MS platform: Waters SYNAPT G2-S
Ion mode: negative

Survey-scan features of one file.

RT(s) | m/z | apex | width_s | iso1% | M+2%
574 | 307.194 | 7.3e3 | 7 | 19 | -
574 | 327.233 | 5.8e3 | 6 | - | -
575 | 821.406 | 2.0e4 | 27 | 42 | 16
575 | 779.396 | 4.7e3 | 32 | - | -
576 | 476.277 | 7.9e4 | 4 | 20 | -
576 | 576.202 | 1.5e4 | 4 | 39 | -
576 | 469.294 | 7.2e3 | 4 | - | -
576 | 279.232 | 6.2e3 | 6 | 26 | -
576 | 612.329 | 6.1e3 | 3 | - | -
577 | 500.277 | 4.3e5 | 4 | 23 | 4
577 | 600.201 | 7.1e4 | 3 | 35 | 9
577 | 522.282 | 2.7e4 | 7 | 26 | -
577 | 303.232 | 2.2e4 | 4 | 20 | -
577 | 568.264 | 1.1e4 | 4 | 25 | -
578 | 765.380 | 1.8e4 | 25 | 44 | 17
578 | 636.258 | 7.5e3 | 5 | - | -
579 | 564.329 | 4.6e4 | 4 | 26 | 7
579 | 455.315 | 4.4e4 | 4 | 28 | -
579 | 588.329 | 2.6e4 | 4 | 28 | -
579 | 504.308 | 2.2e4 | 4 | 25 | -
579 | 528.308 | 1.4e4 | 4 | 29 | -
579 | 793.411 | 1.2e4 | 27 | 45 | -
579 | 849.437 | 6.1e3 | 28 | 50 | 28
579 | 660.257 | 4.3e3 | 6 | - | -
580 | 723.370 | 3.4e4 | 24 | 35 | -
581 | 524.277 | 2.7e5 | 5 | 24 | -
581 | 339.199 | 5.5e4 | 10 | 18 | 5
581 | 624.202 | 3.5e4 | 5 | 38 | -
581 | 303.199 | 1.4e4 | 17 | 19 | -
581 | 592.264 | 7.4e3 | 3 | - | -
581 | 741.379 | 4.5e3 | 38 | - | -
582 | 434.266 | 4.5e3 | 5 | - | -
584 | 500.277 | 5.1e5 | 4 | 23 | 3
584 | 599.318 | 1.7e5 | 11 | 25 | 5
584 | 600.202 | 9.8e4 | 4 | 33 | 10
584 | 568.264 | 1.2e4 | 5 | - | -
584 | 612.329 | 1.1e4 | 5 | - | -
584 | 552.308 | 5.4e3 | 7 | 42 | -
585 | 476.277 | 1.4e5 | 5 | 21 | -
585 | 576.202 | 2.8e4 | 6 | - | -
585 | 303.233 | 1.0e4 | 5 | - | -
585 | 307.212 | 5.6e3 | 17 | 16 | -
585 | 999.530 | 4.5e3 | 6 | 49 | -
586 | 526.292 | 2.9e4 | 4 | 29 | -
586 | 626.217 | 5.4e3 | 4 | - | -
586 | 279.232 | 5.2e3 | 8 | - | -
587 | 588.329 | 5.1e4 | 4 | 25 | 5
587 | 528.308 | 3.2e4 | 4 | 26 | 5
587 | 390.267 | 8.9e3 | 6 | 21 | -
587 | 725.382 | 8.6e3 | 32 | - | -
587 | 660.259 | 6.1e3 | 4 | 42 | -
588 | 564.329 | 1.2e5 | 4 | 25 | 5
588 | 504.308 | 7.2e4 | 4 | 25 | -
588 | 455.316 | 1.7e4 | 4 | 33 | -
588 | 636.259 | 1.3e4 | 4 | 40 | -
588 | 270.207 | 8.9e3 | 4 | 14 | -
588 | 749.385 | 7.6e3 | 21 | 54 | -
588 | 847.434 | 6.0e3 | 106 | 57 | -
588 | 824.543 | 5.4e3 | 5 | 41 | -
590 | 305.215 | 1.3e5 | 25 | 14 | 2
590 | 295.228 | 3.9e4 | 6 | 15 | -
591 | 826.557 | 6.0e3 | 88 | 51 | -
593 | 526.292 | 3.4e4 | 5 | 27 | -
593 | 319.228 | 6.6e3 | 5 | - | -
595 | 453.300 | 2.0e4 | 5 | - | -
595 | 502.292 | 1.6e4 | 5 | - | -
595 | 293.211 | 4.4e3 | 9 | - | -
596 | 614.343 | 5.4e3 | 4 | - | -
596 | 861.436 | 5.1e3 | 32 | 56 | -
597 | 452.277 | 6.8e4 | 4 | 21 | -
597 | 552.202 | 1.4e4 | 4 | - | -
597 | 455.315 | 1.1e4 | 4 | 30 | -
597 | 511.302 | 9.9e3 | 9 | 25 | -
597 | 590.344 | 4.7e3 | 4 | - | -
598 | 460.282 | 4.1e4 | 4 | 20 | 8
598 | 297.243 | 1.3e4 | 4 | - | -
598 | 739.401 | 5.2e3 | 18 | - | -
599 | 255.232 | 9.0e3 | 6 | 20 | -
600 | 540.329 | 1.6e5 | 4 | 22 | 4
600 | 480.308 | 7.4e4 | 4 | 22 | 4
600 | 612.259 | 1.3e4 | 4 | 37 | -
602 | 981.515 | 1.1e4 | 50 | - | -
602 | 828.571 | 4.7e3 | 54 | - | -
603 | 502.293 | 2.9e4 | 5 | 26 | -
603 | 602.217 | 4.9e3 | 5 | - | -
604 | 965.518 | 1.0e4 | 57 | - | -
606 | 590.345 | 1.0e4 | 5 | - | -
606 | 530.324 | 6.8e3 | 5 | - | -
606 | 982.518 | 5.7e3 | 52 | - | -
608 | 452.277 | 3.7e5 | 4 | 18 | 3
608 | 552.202 | 7.3e4 | 4 | 31 | 7
608 | 520.265 | 9.9e3 | 4 | - | -
608 | 526.294 | 8.3e3 | 4 | 23 | -
608 | 927.541 | 5.2e3 | 4 | - | -
609 | 947.607 | 7.8e3 | 3 | - | -
609 | 953.555 | 4.2e3 | 5 | - | -
610 | 478.293 | 2.2e5 | 4 | 20 | -
610 | 578.218 | 3.9e4 | 4 | 34 | 11
610 | 973.622 | 2.7e4 | 4 | - | -
610 | 281.248 | 1.6e4 | 4 | 18 | -
610 | 664.345 | 4.8e3 | 20 | 39 | 15
611 | 540.330 | 5.6e5 | 4 | 23 | 3
611 | 480.309 | 3.7e5 | 4 | 20 | 3
611 | 524.298 | 4.2e4 | 9 | 25 | 6
611 | 612.260 | 2.3e4 | 4 | 38 | 12
611 | 1035.659 | 1.4e4 | 4 | 49 | -
611 | 255.233 | 1.2e4 | 7 | 17 | -
611 | 678.360 | 4.3e3 | 19 | 42 | 22
612 | 608.319 | 7.2e3 | 19 | - | -
613 | 566.345 | 4.9e4 | 4 | 27 | 5
613 | 506.324 | 2.3e4 | 4 | 27 | -
614 | 528.308 | 2.7e4 | 5 | 28 | -
614 | 891.477 | 6.0e3 | 52 | 55 | -
614 | 628.233 | 5.8e3 | 5 | 44 | -
615 | 951.537 | 7.1e3 | 66 | - | -
618 | 379.315 | 1.5e5 | 3 | 22 | -
618 | 890.461 | 5.8e3 | 66 | - | -
619 | 319.231 | 7.8e4 | 20 | 16 | 6
619 | 453.300 | 2.7e4 | 4 | - | -
619 | 933.526 | 6.0e3 | 71 | 44 | -
619 | 966.522 | 4.5e3 | 56 | - | -
620 | 478.293 | 4.9e5 | 4 | 21 | 3
620 | 578.218 | 7.7e4 | 4 | 33 | 9
620 | 859.529 | 2.4e4 | 84 | 43 | -
620 | 931.515 | 1.7e4 | 65 | - | -
620 | 833.516 | 1.7e4 | 83 | - | -
620 | 949.524 | 1.6e4 | 63 | 47 | -
620 | 963.505 | 1.4e4 | 40 | 50 | -
620 | 281.248 | 1.4e4 | 4 | 20 | -
620 | 947.510 | 1.4e4 | 42 | 52 | -
620 | 967.535 | 1.3e4 | 62 | 47 | -
620 | 546.280 | 8.9e3 | 4 | 30 | -
620 | 877.503 | 5.9e3 | 74 | 64 | -
620 | 875.489 | 5.1e3 | 68 | 75 | -
620 | 907.479 | 4.2e3 | 55 | 49 | -
622 | 528.309 | 2.7e4 | 4 | 28 | 6
622 | 628.233 | 4.5e3 | 4 | - | -
623 | 436.283 | 4.0e5 | 4 | 18 | -
623 | 566.345 | 1.1e5 | 4 | 25 | 5
623 | 536.208 | 7.4e4 | 4 | 30 | -
623 | 506.324 | 6.7e4 | 4 | 24 | 4
623 | 957.628 | 1.9e4 | 4 | - | -
623 | 638.275 | 7.3e3 | 4 | 44 | -
623 | 504.270 | 6.6e3 | 4 | - | -
626 | 437.267 | 1.5e4 | 12 | 22 | 5
626 | 524.334 | 7.1e3 | 5 | - | -
626 | 624.223 | 6.7e3 | 12 | 39 | 14
626 | 464.314 | 6.6e3 | 5 | - | -
628 | 524.298 | 1.4e5 | 13 | 22 | 4
629 | 526.350 | 9.6e3 | 5 | 29 | -
629 | 466.330 | 8.1e3 | 5 | 20 | -
631 | 985.472 | 2.1e4 | 40 | 59 | 24
631 | 932.518 | 8.1e3 | 69 | - | -
632 | 504.308 | 4.6e3 | 4 | 33 | -
634 | 462.298 | 1.7e5 | 4 | 20 | -
634 | 562.223 | 2.8e4 | 4 | 34 | 15
634 | 530.285 | 4.7e3 | 4 | 24 | -
635 | 299.259 | 4.2e4 | 4 | 14 | -
635 | 464.312 | 2.0e4 | 4 | - | -
636 | 592.361 | 4.5e3 | 5 | - | -
640 | 489.259 | 4.6e4 | 7 | 29 | 10
640 | 554.345 | 9.8e3 | 5 | - | -
640 | 552.366 | 6.2e3 | 6 | 34 | -
640 | 494.325 | 6.0e3 | 7 | - | -
640 | 492.345 | 5.2e3 | 6 | 34 | -
641 | 865.500 | 2.6e4 | 33 | - | -
644 | 455.316 | 2.9e4 | 4 | - | -
644 | 883.531 | 2.1e4 | 83 | 51 | -
645 | 866.503 | 1.4e4 | 33 | - | -
645 | 910.550 | 6.9e3 | 66 | - | -
646 | 858.519 | 1.2e4 | 85 | - | -
646 | 901.541 | 6.3e3 | 83 | - | -
646 | 297.244 | 5.6e3 | 4 | - | -
646 | 871.531 | 4.4e3 | 77 | - | -
650 | 885.547 | 6.6e5 | 66 | 47 | 11
650 | 802.558 | 2.7e4 | 70 | 45 | -
650 | 909.546 | 1.3e4 | 77 | - | -
650 | 747.563 | 1.1e4 | 57 | - | -
650 | 687.543 | 7.2e3 | 61 | - | -
650 | 911.560 | 7.2e3 | 76 | 43 | 16
650 | 881.514 | 6.4e3 | 86 | - | -
651 | 465.304 | 3.4e4 | 41 | 30 | -
651 | 857.515 | 2.4e4 | 85 | - | -
652 | 450.298 | 8.3e3 | 4 | - | -
653 | 480.309 | 7.1e4 | 4 | 22 | -
653 | 580.234 | 1.1e4 | 4 | 38 | -
653 | 283.264 | 7.0e3 | 4 | 22 | -
653 | 489.276 | 5.7e3 | 14 | - | -
653 | 748.567 | 5.1e3 | 62 | - | -
657 | 573.207 | 6.7e3 | 13 | 39 | 11
658 | 473.282 | 1.7e6 | 13 | 27 | 3
658 | 568.361 | 2.1e4 | 6 | 32 | -
658 | 508.340 | 1.1e4 | 6 | 30 | -
658 | 457.251 | 9.3e3 | 13 | 44 | 8
659 | 301.217 | 3.1e4 | 4 | - | -
665 | 277.217 | 5.2e3 | 3 | - | -
666 | 480.309 | 4.0e5 | 4 | 21 | 3
666 | 580.234 | 5.2e4 | 4 | 31 | 8
666 | 283.264 | 1.2e4 | 4 | 19 | -
673 | 568.361 | 4.9e4 | 5 | 28 | 6
673 | 508.340 | 3.1e4 | 6 | 24 | 4
674 | 271.228 | 9.5e3 | 4 | - | -
674 | 506.324 | 4.4e3 | 6 | 30 | -
675 | 327.233 | 3.3e5 | 4 | 18 | -
675 | 834.526 | 7.3e4 | 29 | 45 | 13
675 | 747.515 | 5.4e4 | 22 | 58 | -
675 | 283.243 | 4.3e4 | 3 | - | -
675 | 746.510 | 1.4e4 | 27 | - | -
675 | 740.520 | 8.3e3 | 28 | 45 | -
675 | 773.530 | 7.4e3 | 31 | - | -
675 | 867.511 | 6.2e3 | 57 | 56 | -
676 | 842.463 | 7.4e3 | 41 | 57 | -
676 | 714.506 | 5.5e3 | 19 | - | -
676 | 844.475 | 4.2e3 | 28 | - | -
683 | 253.217 | 4.5e3 | 8 | - | -
684 | 303.233 | 5.4e5 | 5 | 16 | -
684 | 464.314 | 3.5e5 | 6 | 26 | -
684 | 564.239 | 2.2e4 | 6 | 36 | 10
688 | 329.248 | 4.8e4 | 3 | 22 | -
691 | 279.233 | 2.0e5 | 5 | 16 | -
691 | 742.537 | 5.4e4 | 28 | 41 | -
691 | 790.536 | 3.5e4 | 25 | 45 | 24
691 | 722.511 | 2.5e4 | 23 | 47 | 19
691 | 744.550 | 2.2e4 | 29 | 33 | 10
691 | 764.521 | 1.5e4 | 27 | 52 | -
691 | 749.526 | 1.1e4 | 28 | - | -
691 | 738.506 | 1.1e4 | 26 | 45 | -
691 | 726.542 | 9.4e3 | 8 | - | -
691 | 774.538 | 8.5e3 | 30 | 50 | -
691 | 776.556 | 7.5e3 | 33 | 45 | -
691 | 728.556 | 6.2e3 | 10 | 35 | -
691 | 772.523 | 5.7e3 | 28 | - | -
691 | 716.520 | 5.0e3 | 27 | 32 | -
692 | 490.329 | 4.5e3 | 7 | 32 | -
696 | 466.329 | 1.4e4 | 8 | 27 | 4
697 | 329.248 | 1.6e4 | 4 | 23 | -
698 | 355.264 | 4.9e3 | 3 | - | -
700 | 305.248 | 3.9e4 | 3 | 22 | -
709 | 305.248 | 9.4e3 | 4 | - | -
710 | 331.263 | 3.4e4 | 4 | 19 | -
717 | 299.259 | 1.4e4 | 5 | 22 | -
717 | 457.287 | 4.5e3 | 7 | 36 | -
718 | 255.233 | 1.9e5 | 3 | 14 | -
721 | 281.248 | 1.8e5 | 4 | 15 | -
721 | 381.173 | 4.7e3 | 4 | 32 | -
728 | 766.536 | 5.6e4 | 9 | 44 | 19
728 | 742.536 | 4.3e4 | 9 | 43 | -
728 | 700.526 | 2.4e4 | 9 | 37 | 17
728 | 744.550 | 1.8e4 | 9 | 37 | 9
728 | 750.541 | 1.8e4 | 10 | 43 | -
728 | 726.541 | 1.1e4 | 10 | 41 | -
728 | 478.293 | 7.7e3 | 10 | 33 | -
728 | 776.556 | 7.2e3 | 10 | 44 | -
728 | 866.461 | 4.3e3 | 26 | - | -
729 | 500.277 | 2.3e4 | 10 | 26 | 9
729 | 524.277 | 1.0e4 | 10 | 32 | -
729 | 774.539 | 7.6e3 | 20 | 49 | -
729 | 740.520 | 4.8e3 | 10 | 49 | -
730 | 728.555 | 6.6e3 | 10 | 40 | -
752 | 582.508 | 9.0e3 | 10 | 38 | 8
763 | 283.264 | 1.1e5 | 4 | 15 | -
763 | 766.536 | 3.6e4 | 6 | - | -
763 | 700.526 | 1.6e4 | 7 | 39 | 15
763 | 327.290 | 1.4e4 | 4 | 22 | -
763 | 383.189 | 7.5e3 | 4 | 32 | -
764 | 309.279 | 5.8e3 | 4 | - | -
769 | 443.246 | 5.6e3 | 6 | 36 | -
776 | 507.368 | 7.2e3 | 5 | 29 | -
787 | 790.536 | 8.7e3 | 29 | 48 | -
788 | 740.521 | 6.1e3 | 32 | 46 | -
800 | 135.971 | 4.8e3 | 4 | - | -
800 | 407.295 | 4.2e3 | 4 | 27 | -
802 | 141.924 | 6.0e4 | 5 | - | -
802 | 142.924 | 6.2e3 | 6 | - | -
802 | 168.989 | 5.7e3 | 5 | - | -
803 | 265.148 | 2.6e5 | 4 | 10 | -
803 | 421.226 | 1.2e5 | 4 | 18 | -
803 | 834.525 | 5.5e4 | 10 | 47 | 13
803 | 279.163 | 4.5e4 | 4 | 13 | -
803 | 309.174 | 1.9e4 | 5 | - | -
804 | 293.179 | 1.6e5 | 5 | 12 | -
804 | 985.470 | 1.6e5 | 3 | 58 | 19
804 | 934.449 | 3.9e4 | 6 | 60 | -
804 | 307.194 | 2.9e4 | 5 | 13 | -
804 | 847.439 | 2.1e4 | 5 | 55 | 24
804 | 321.210 | 1.9e4 | 3 | - | -
804 | 337.205 | 1.8e4 | 5 | 16 | -
804 | 747.514 | 1.6e4 | 8 | 52 | 12
804 | 866.460 | 1.2e4 | 5 | 50 | 40
804 | 311.168 | 1.1e4 | 3 | - | -
804 | 983.466 | 1.0e4 | 3 | - | -
804 | 465.303 | 8.0e3 | 5 | 28 | -
804 | 842.459 | 7.3e3 | 5 | 52 | -
804 | 890.460 | 7.3e3 | 5 | 61 | -
804 | 351.220 | 6.9e3 | 5 | - | -
804 | 874.482 | 6.2e3 | 7 | 59 | 30
804 | 319.230 | 5.4e3 | 6 | 17 | -
804 | 463.287 | 5.2e3 | 5 | 27 | -
804 | 473.281 | 5.1e3 | 6 | 28 | -
804 | 325.184 | 5.1e3 | 3 | - | -
804 | 800.451 | 5.1e3 | 5 | 59 | 25
804 | 957.439 | 5.0e3 | 3 | - | -
804 | 844.473 | 4.5e3 | 5 | 43 | -
804 | 840.446 | 4.4e3 | 5 | 54 | -
805 | 116.929 | 7.4e4 | 4 | - | -
805 | 216.854 | 3.5e4 | 3 | - | -
805 | 134.895 | 2.9e4 | 4 | - | -
805 | 600.202 | 2.4e4 | 4 | 35 | 13
805 | 624.202 | 1.2e4 | 4 | 35 | -
805 | 136.892 | 9.3e3 | 5 | - | -
805 | 275.168 | 8.5e3 | 4 | 14 | -
805 | 99.926 | 8.0e3 | 6 | - | -
805 | 117.929 | 6.8e3 | 4 | - | -
805 | 876.497 | 6.1e3 | 7 | 67 | 32
805 | 578.217 | 4.8e3 | 6 | 33 | -
805 | 598.186 | 4.4e3 | 4 | 39 | -
806 | 883.530 | 1.1e4 | 9 | 57 | -
806 | 949.523 | 5.3e3 | 6 | 53 | 48
807 | 885.546 | 4.3e5 | 7 | 45 | 12
807 | 500.277 | 6.5e4 | 7 | 25 | 7
807 | 524.277 | 3.0e4 | 7 | 25 | -
807 | 857.514 | 1.5e4 | 7 | 45 | -
807 | 859.529 | 1.2e4 | 7 | 53 | 23
807 | 498.261 | 1.1e4 | 7 | 30 | -
807 | 478.292 | 1.0e4 | 7 | 27 | -
807 | 833.515 | 9.8e3 | 7 | - | -
807 | 778.558 | 8.1e3 | 8 | 45 | 11
807 | 526.291 | 7.9e3 | 8 | 24 | -
807 | 826.556 | 7.2e3 | 8 | 49 | -
807 | 476.277 | 6.9e3 | 8 | 24 | -
807 | 909.545 | 6.9e3 | 7 | 48 | -
807 | 528.308 | 6.8e3 | 7 | 23 | -
807 | 828.570 | 5.4e3 | 7 | 40 | -
808 | 804.572 | 1.4e4 | 8 | 47 | 12
808 | 802.557 | 1.1e4 | 8 | 47 | -
808 | 953.533 | 9.1e3 | 9 | 58 | 18
808 | 568.264 | 6.6e3 | 8 | 26 | 8
808 | 830.587 | 5.2e3 | 6 | 46 | -
823 | 588.896 | 2.3e4 | 6 | 8 | 3
823 | 724.869 | 8.8e3 | 6 | 12 | 3
823 | 792.857 | 7.1e3 | 6 | 12 | 7
823 | 860.843 | 6.7e3 | 5 | 13 | -
823 | 928.830 | 5.0e3 | 6 | - | -
824 | 248.960 | 4.6e4 | 8 | 3 | 2
824 | 316.947 | 4.6e4 | 7 | 5 | 2
824 | 112.986 | 4.0e4 | 8 | 2 | -
824 | 384.934 | 3.3e4 | 7 | 5 | 2
824 | 452.922 | 3.1e4 | 6 | 8 | 3
824 | 520.909 | 2.5e4 | 6 | 10 | 4
824 | 180.973 | 1.5e4 | 8 | 4 | -
824 | 656.883 | 1.1e4 | 6 | 13 | 6
824 | 604.870 | 4.4e3 | 6 | - | -
825 | 536.883 | 4.2e3 | 7 | 9 | 5
827 | 242.943 | 4.4e3 | 24 | - | -
842 | 322.886 | 6.8e3 | 5 | 5 | 41
844 | 174.956 | 2.6e4 | 18 | 3 | 1
844 | 304.913 | 1.7e4 | 9 | 6 | 6
844 | 130.966 | 6.7e3 | 19 | 4 | -
